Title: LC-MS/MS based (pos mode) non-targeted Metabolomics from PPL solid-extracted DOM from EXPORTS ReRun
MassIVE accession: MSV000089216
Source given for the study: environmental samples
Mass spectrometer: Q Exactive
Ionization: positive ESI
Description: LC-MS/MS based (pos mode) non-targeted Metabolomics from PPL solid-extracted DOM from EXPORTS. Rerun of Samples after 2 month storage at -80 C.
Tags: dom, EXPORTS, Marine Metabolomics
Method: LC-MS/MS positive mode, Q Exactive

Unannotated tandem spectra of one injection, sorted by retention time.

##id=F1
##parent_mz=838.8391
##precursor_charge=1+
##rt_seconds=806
m/z,I(rel)
90.977,51
119.833,4
158.964,40
226.951,100
249.018,5
362.925,19
371.162,7
430.914,5

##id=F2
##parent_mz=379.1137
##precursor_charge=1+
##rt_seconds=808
m/z,I(rel)
74.097,5
83.043,4
90.977,11
128.905,4
142.938,65
184.888,7
311.087,7
311.126,100

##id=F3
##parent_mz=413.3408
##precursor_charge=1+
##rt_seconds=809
m/z,I(rel)
57.071,7
74.097,100
80.948,10
82.945,8
90.977,9
372.164,7

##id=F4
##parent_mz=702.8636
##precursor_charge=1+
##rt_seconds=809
m/z,I(rel)
90.977,72
158.964,67
226.951,100
303.316,5
362.925,6
371.161,11

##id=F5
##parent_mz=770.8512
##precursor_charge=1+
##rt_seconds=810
m/z,I(rel)
90.977,68
129.987,6
158.964,63
226.952,100
273.132,4
303.342,6
308.006,4
311.131,5
362.925,12
371.161,16
514.005,4

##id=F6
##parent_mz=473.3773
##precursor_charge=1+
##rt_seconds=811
m/z,I(rel)
57.071,10
74.097,100
80.948,4
217.046,31
303.325,6
357.147,7

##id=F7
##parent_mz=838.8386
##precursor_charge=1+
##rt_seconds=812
m/z,I(rel)
75.109,4
85.008,5
90.977,41
113.149,5
134.821,4
158.964,56
223.951,7
226.952,100
294.938,6
362.924,21
371.163,10
430.910,6
827.190,5

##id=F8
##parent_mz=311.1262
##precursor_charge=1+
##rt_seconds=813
m/z,I(rel)
142.939,100
219.017,14
311.126,54

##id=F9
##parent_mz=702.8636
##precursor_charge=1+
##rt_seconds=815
m/z,I(rel)
90.977,65
129.988,4
158.964,64
226.951,100
362.925,7
371.163,9

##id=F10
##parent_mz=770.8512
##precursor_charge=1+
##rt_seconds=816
m/z,I(rel)
90.977,55
158.964,51
226.951,100
294.940,7
362.926,10
371.163,10

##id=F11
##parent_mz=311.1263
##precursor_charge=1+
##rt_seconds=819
m/z,I(rel)
142.939,100
218.007,8
218.032,16
303.340,6
311.126,53

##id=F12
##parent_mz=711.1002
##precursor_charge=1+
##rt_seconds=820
m/z,I(rel)
90.977,8
217.020,7
217.046,31
303.340,8
371.163,100
439.149,16
507.136,5

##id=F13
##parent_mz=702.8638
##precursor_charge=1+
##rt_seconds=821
m/z,I(rel)
90.977,73
158.964,60
226.952,100
371.164,11

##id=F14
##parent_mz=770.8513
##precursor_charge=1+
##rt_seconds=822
m/z,I(rel)
90.977,63
158.964,54
226.952,100
294.940,6
362.924,9
371.162,11

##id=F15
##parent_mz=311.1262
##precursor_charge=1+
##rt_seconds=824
m/z,I(rel)
142.939,100
247.790,4
256.049,5
303.339,11
311.127,39

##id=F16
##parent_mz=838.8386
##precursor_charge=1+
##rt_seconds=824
m/z,I(rel)
58.941,4
90.977,52
158.964,47
218.007,17
218.033,9
226.951,100
294.940,5
303.337,5
346.023,4
362.926,18
371.166,6
430.914,6

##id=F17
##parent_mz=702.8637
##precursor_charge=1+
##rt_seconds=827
m/z,I(rel)
90.977,74
158.964,64
226.951,100
226.977,5
362.926,6
371.162,7

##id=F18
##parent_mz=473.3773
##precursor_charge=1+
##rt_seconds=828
m/z,I(rel)
57.071,9
74.097,100
117.004,4
219.026,11

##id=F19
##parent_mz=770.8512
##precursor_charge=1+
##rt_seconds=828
m/z,I(rel)
74.097,4
90.977,64
129.987,4
158.964,63
226.951,100
226.977,5
362.927,13
371.163,11

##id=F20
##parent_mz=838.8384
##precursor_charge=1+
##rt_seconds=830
m/z,I(rel)
90.977,37
158.964,53
217.811,20
217.836,7
226.951,100
294.940,4
303.329,6
320.224,4
362.926,17
371.164,7
430.918,6
441.851,5

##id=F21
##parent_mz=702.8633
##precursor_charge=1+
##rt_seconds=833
m/z,I(rel)
90.977,63
158.964,56
216.978,22
226.952,100
226.977,5
303.321,4
362.927,6
371.161,8

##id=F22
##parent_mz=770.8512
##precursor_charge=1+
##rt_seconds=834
m/z,I(rel)
90.977,71
129.988,6
158.964,66
225.095,4
226.951,100
362.926,10
371.163,11

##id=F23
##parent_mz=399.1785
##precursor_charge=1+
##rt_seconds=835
m/z,I(rel)
63.987,4
142.939,32
259.996,4
399.179,100

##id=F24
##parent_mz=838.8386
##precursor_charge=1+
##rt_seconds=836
m/z,I(rel)
90.977,45
129.987,5
158.964,51
223.772,6
226.952,100
294.938,6
362.928,22
371.161,5
430.908,8

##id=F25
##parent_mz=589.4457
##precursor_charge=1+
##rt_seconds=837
m/z,I(rel)
67.072,6
80.948,14
90.977,88
158.964,25
161.036,6
198.965,10
221.920,19
223.232,16
226.951,15
249.915,59
289.908,13
317.902,29
357.148,7
371.163,97
373.164,10
385.179,100
517.408,6
571.213,16

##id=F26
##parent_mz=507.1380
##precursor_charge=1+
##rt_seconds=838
m/z,I(rel)
80.948,18
82.945,9
90.977,20
204.045,7
217.258,36
218.060,12
219.065,7
303.321,8
371.163,100
420.141,10
437.146,5
438.153,23
439.152,6
443.158,9
461.169,6
466.176,5

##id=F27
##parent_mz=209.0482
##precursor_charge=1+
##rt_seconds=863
m/z,I(rel)
57.070,26
117.960,15
125.082,71
191.001,14
194.996,19
203.938,33
207.033,36
209.047,100

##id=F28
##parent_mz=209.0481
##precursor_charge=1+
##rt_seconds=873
m/z,I(rel)
57.070,20
60.908,12
67.055,14
70.040,15
78.060,11
82.053,15
91.058,17
109.844,12
117.960,15
125.082,20
133.900,12
167.055,15
185.928,24
192.981,19
194.996,19
201.863,13
203.881,18
203.937,20
207.033,26
209.048,100

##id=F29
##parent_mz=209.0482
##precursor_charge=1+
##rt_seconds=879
m/z,I(rel)
67.935,18
79.054,14
101.991,12
111.067,12
117.960,18
155.975,26
192.980,14
203.882,15
203.938,34
207.034,27
209.048,100

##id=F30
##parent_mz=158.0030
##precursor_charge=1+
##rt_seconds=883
m/z,I(rel)
78.998,14
97.008,31
106.992,38
125.003,100
